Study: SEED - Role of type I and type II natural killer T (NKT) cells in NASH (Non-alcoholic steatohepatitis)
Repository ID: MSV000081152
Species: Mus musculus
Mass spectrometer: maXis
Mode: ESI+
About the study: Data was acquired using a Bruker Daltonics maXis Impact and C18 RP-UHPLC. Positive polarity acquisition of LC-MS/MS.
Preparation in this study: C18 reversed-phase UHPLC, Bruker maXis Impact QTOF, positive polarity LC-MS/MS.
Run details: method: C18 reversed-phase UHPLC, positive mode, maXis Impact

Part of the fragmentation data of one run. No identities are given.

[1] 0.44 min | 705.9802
["705.9824","353"; "685.9738","51"; "645.0142","153"; "644.0123","1000"; "602.0256","172"; "582.0170","38"]

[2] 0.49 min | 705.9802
["705.9833","456"; "685.9832","60"; "646.0232","54"; "645.0182","138"; "644.0101","1000"; "622.0292","90"; "603.0138","48"; "602.0156","183"; "582.0163","58"]

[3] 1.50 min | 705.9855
["705.9796","216"; "685.9697","54"; "645.0165","175"; "644.0086","1000"; "622.0179","38"; "602.0226","120"; "582.0114","41"]

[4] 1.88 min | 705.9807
["705.9814","339"; "645.0166","167"; "644.0104","1000"; "643.9379","50"; "602.0267","119"]

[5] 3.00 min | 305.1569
["305.1553","1000"; "270.4100","55"; "269.9274","184"; "263.9070","208"]

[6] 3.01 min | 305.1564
["305.1564","1000"; "299.9118","53"; "269.9248","58"; "263.9068","169"; "261.9158","70"; "260.9192","64"]

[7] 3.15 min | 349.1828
["349.1826","1000"; "307.4905","37"; "297.4892","63"; "276.4834","47"]

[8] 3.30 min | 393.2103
["393.2088","1000"; "337.5028","52"; "329.9034","76"; "327.5029","55"; "307.4867","58"; "297.4902","103"; "288.4829","48"]

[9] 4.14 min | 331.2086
["331.2077","1000"; "329.1921","144"; "308.9038","26"; "299.9023","40"; "290.8961","31"; "270.9204","22"; "269.9261","25"; "260.9134","40"]

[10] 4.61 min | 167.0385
["142.9849","137"; "102.9700","235"; "84.9617","1000"]

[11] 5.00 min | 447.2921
["447.2942","1000"; "445.2775","508"; "428.8552","39"; "368.8749","84"; "350.8725","38"; "326.9164","37"; "262.9160","40"]

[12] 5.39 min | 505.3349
["505.3365","802"; "503.3199","1000"; "389.8512","55"; "329.8819","78"]
